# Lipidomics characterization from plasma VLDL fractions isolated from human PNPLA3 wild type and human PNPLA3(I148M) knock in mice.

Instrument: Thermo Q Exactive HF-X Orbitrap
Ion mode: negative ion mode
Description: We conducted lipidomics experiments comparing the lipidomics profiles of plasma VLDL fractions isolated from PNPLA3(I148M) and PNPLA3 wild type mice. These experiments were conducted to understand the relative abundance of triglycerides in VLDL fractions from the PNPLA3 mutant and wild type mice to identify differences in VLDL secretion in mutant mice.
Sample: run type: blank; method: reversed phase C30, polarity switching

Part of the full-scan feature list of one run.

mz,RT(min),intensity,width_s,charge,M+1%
315.093,24.18,3.3e6,455,-,-
249.045,24.18,1.2e6,60,-,-
514.455,24.19,6.9e5,309,-,-
753.724,24.19,3.2e5,48,-,-
702.589,24.19,3.1e5,42,-,-
902.938,24.22,2.7e5,84,-,-
209.154,24.24,3.1e5,138,-,-
455.411,24.28,3.5e5,119,-,-
501.442,24.28,3.1e5,113,-,-
426.968,24.29,5.9e6,311,-,-
293.176,24.31,7.0e5,308,-,-
793.765,24.44,2.6e5,39,-,-
499.436,24.45,4.3e6,333,1,40
891.875,24.45,4.6e5,201,-,-
709.645,24.45,4.1e5,162,-,-
1099.977,24.45,3.0e5,26,-,-
224.862,24.45,2.6e5,7,-,-
248.902,24.50,1.3e6,17,-,-
249.041,24.50,5.3e5,12,-,-
248.973,24.57,2.5e8,1223,-,-
726.646,24.57,5.2e5,249,-,-
731.624,24.57,4.5e5,187,-,-
807.781,24.58,8.3e5,249,-,-
453.432,24.58,5.8e5,242,-,-
317.082,24.58,4.6e5,178,-,-
343.087,24.60,1.0e6,332,-,-
248.897,24.60,7.7e5,11,-,-
485.420,24.67,1.4e6,309,-,-
471.405,24.67,7.4e5,255,-,-
397.369,24.70,3.5e5,47,-,-
249.010,24.70,2.6e5,10,-,-
425.401,24.71,5.0e5,171,-,-
540.858,24.71,3.0e5,35,-,-
482.467,24.71,2.9e5,36,-,-
1965.936,24.73,3.1e5,29,-,-
359.108,24.90,3.3e5,20,-,-
289.116,24.93,1.6e6,353,-,-
403.093,24.93,2.8e5,18,-,-
248.906,24.94,4.6e5,9,-,-
316.096,24.94,4.1e5,193,-,-
738.706,24.94,3.3e5,75,-,-
249.044,24.96,1.3e6,24,-,-
248.993,24.99,7.7e5,122,-,-
467.448,25.00,6.5e5,263,-,-
688.959,25.00,4.5e5,310,-,-
224.861,25.06,2.6e5,38,-,-
248.937,25.06,2.6e5,8,-,-
814.602,25.07,2.8e5,96,-,-
439.416,25.09,5.6e5,240,-,-
248.900,25.10,1.3e6,39,-,-
249.002,25.10,5.2e5,25,-,-
358.107,25.12,1.8e6,371,-,-
836.816,25.12,5.0e5,223,-,-
516.919,25.12,4.0e5,304,-,-
427.972,25.15,6.3e5,291,-,-
849.828,25.19,2.7e5,73,-,-
248.989,25.20,1.8e6,1147,-,-
249.049,25.22,9.3e5,6,-,-
863.844,25.22,6.6e5,227,-,-
919.907,25.22,3.5e5,129,-,-
472.408,25.22,2.6e5,18,-,-
286.066,25.23,1.4e6,355,1,9
507.208,25.26,2.7e5,45,-,-
243.110,25.28,3.6e6,392,-,-
229.044,25.30,8.2e6,1109,1,7
201.099,25.30,4.8e5,147,-,-
343.124,25.30,4.3e5,19,-,-
299.098,25.32,7.2e5,7,-,-
247.105,25.32,6.6e5,251,-,-
251.092,25.32,5.4e5,8,-,-
231.110,25.32,4.3e5,6,-,-
287.099,25.32,3.5e5,14,-,-
329.108,25.33,1.1e7,8,1,12
215.115,25.33,5.9e6,8,1,8
261.121,25.33,3.9e6,7,1,8
316.948,25.35,3.0e6,6,1,7
452.924,25.35,1.1e6,6,-,-
367.135,25.35,6.7e5,10,-,-
375.164,25.35,4.3e5,6,-,-
656.887,25.35,4.3e5,7,-,-
443.152,25.35,3.3e5,8,-,-
397.146,25.35,3.0e5,7,-,-
724.874,25.35,2.8e5,6,-,-
427.156,25.36,1.2e6,6,1,13
389.180,25.36,7.4e5,5,-,-
313.163,25.36,6.4e5,7,-,-
359.169,25.36,6.0e5,5,-,-
588.899,25.36,5.8e5,8,-,-
386.130,25.36,3.9e5,8,-,-
353.955,25.36,2.6e5,27,-,-
343.174,25.38,1.2e6,5,1,11
457.167,25.38,1.1e6,7,1,15
294.954,25.38,6.8e5,7,1,13
310.931,25.38,5.9e5,7,-,-
362.942,25.38,5.0e5,6,-,-
227.028,25.38,4.8e5,9,-,-
378.919,25.38,4.8e5,7,-,-
415.157,25.38,4.3e5,7,-,-
299.148,25.38,3.1e5,8,-,-
371.169,25.38,2.8e5,7,-,-
226.966,25.39,1.1e6,8,1,13
242.944,25.39,9.5e5,9,-,-
299.919,25.39,4.2e5,17,-,-
296.135,25.39,2.8e5,4,-,-
254.991,25.41,5.0e5,7,-,-
362.876,25.41,3.8e5,13,-,-
257.939,25.42,7.8e5,15,-,-
471.944,25.42,4.1e5,9,-,-
225.897,25.45,7.2e5,4,-,-
215.868,25.45,3.8e5,4,-,-
259.936,25.45,2.8e5,17,-,-
236.930,25.45,2.7e5,8,-,-
248.905,25.48,4.9e5,25,-,-
212.911,25.52,6.2e5,14,-,-
235.926,25.55,1.5e7,6,1,4
249.977,25.55,8.1e6,6,1,5
233.931,25.55,1.0e6,6,-,-
207.931,25.55,8.3e5,6,-,-
303.914,25.55,8.1e5,4,-,-
317.966,25.55,7.7e5,3,-,-
293.885,25.55,3.7e5,5,-,-
247.983,25.55,3.2e5,6,-,-
231.932,25.56,3.3e6,6,-,-
225.897,25.56,1.9e6,4,-,-
352.854,25.56,1.5e6,4,-,-
215.868,25.56,7.9e5,5,-,-
348.860,25.56,6.2e5,3,-,-
227.894,25.56,5.7e5,4,-,-
660.710,25.56,4.7e5,6,-,-
217.865,25.56,4.6e5,4,-,-
232.931,25.56,3.6e5,4,-,-
222.878,25.56,2.7e5,19,-,-
248.898,25.73,4.1e5,8,-,-
235.926,25.75,1.4e7,4,-,-
231.932,25.75,5.3e6,4,-,-
352.854,25.75,3.2e6,4,-,-
469.782,25.75,3.1e6,5,-,-
225.897,25.75,2.0e6,4,-,-
660.711,25.75,1.8e6,5,-,-
348.860,25.75,1.3e6,5,-,-
557.834,25.75,1.1e6,5,-,-
207.931,25.75,1.0e6,4,-,-
233.931,25.75,9.3e5,4,-,-
303.914,25.75,8.9e5,4,-,-
215.868,25.75,7.1e5,4,-,-
390.871,25.75,6.2e5,4,-,-
210.884,25.75,6.0e5,4,-,-
227.894,25.75,5.6e5,4,-,-
239.950,25.75,5.1e5,4,-,-
248.964,25.75,4.6e5,13,-,-
232.931,25.75,4.5e5,4,-,-
293.885,25.75,4.4e5,4,-,-
217.865,25.75,4.2e5,4,-,-
212.882,25.75,3.4e5,4,-,-
307.937,25.75,3.2e5,5,-,-
250.981,25.75,2.8e5,4,-,-
229.937,25.75,2.7e5,4,-,-
209.926,25.75,2.6e5,4,-,-
304.914,25.79,4.9e5,27,-,-
248.962,26.08,1.5e6,14,-,-
235.926,26.19,1.2e7,4,1,5
231.932,26.19,3.1e6,4,-,-
225.897,26.19,1.2e6,5,-,-
348.859,26.19,1.0e6,4,-,-
207.931,26.19,9.9e5,4,-,-
233.931,26.19,8.1e5,4,-,-
215.868,26.19,3.3e5,5,-,-
232.931,26.19,3.1e5,4,-,-
250.982,26.19,2.9e5,5,-,-
248.962,26.20,1.4e6,6,-,-
235.926,26.83,8.0e6,4,1,4
225.897,26.83,1.2e6,4,-,-
207.931,26.83,6.9e5,4,-,-
303.914,26.83,6.1e5,5,-,-
233.931,26.83,4.8e5,4,-,-
248.962,26.96,1.4e6,60,-,-
249.049,27.01,2.6e5,17,-,-
225.897,27.03,3.4e5,4,-,-
248.902,27.09,2.9e5,47,-,-
248.961,27.38,1.3e6,11,-,-
248.961,27.54,1.3e6,6,-,-
248.902,27.59,3.1e5,8,-,-
249.049,27.64,2.6e5,17,-,-
248.961,27.68,1.4e6,7,-,-
249.050,28.00,2.7e5,7,-,-
248.905,28.14,3.3e5,23,-,-
249.043,28.19,3.3e5,8,-,-
249.046,28.36,4.9e5,106,-,-
248.901,28.39,4.5e5,18,-,-
248.905,28.43,3.4e5,18,-,-
225.897,28.45,3.0e5,8,-,-
231.932,28.51,1.3e6,4,-,-
249.042,28.64,3.4e5,20,-,-
248.964,28.75,4.2e5,9,-,-
248.898,28.77,3.1e5,12,-,-
248.905,28.84,3.5e5,11,-,-
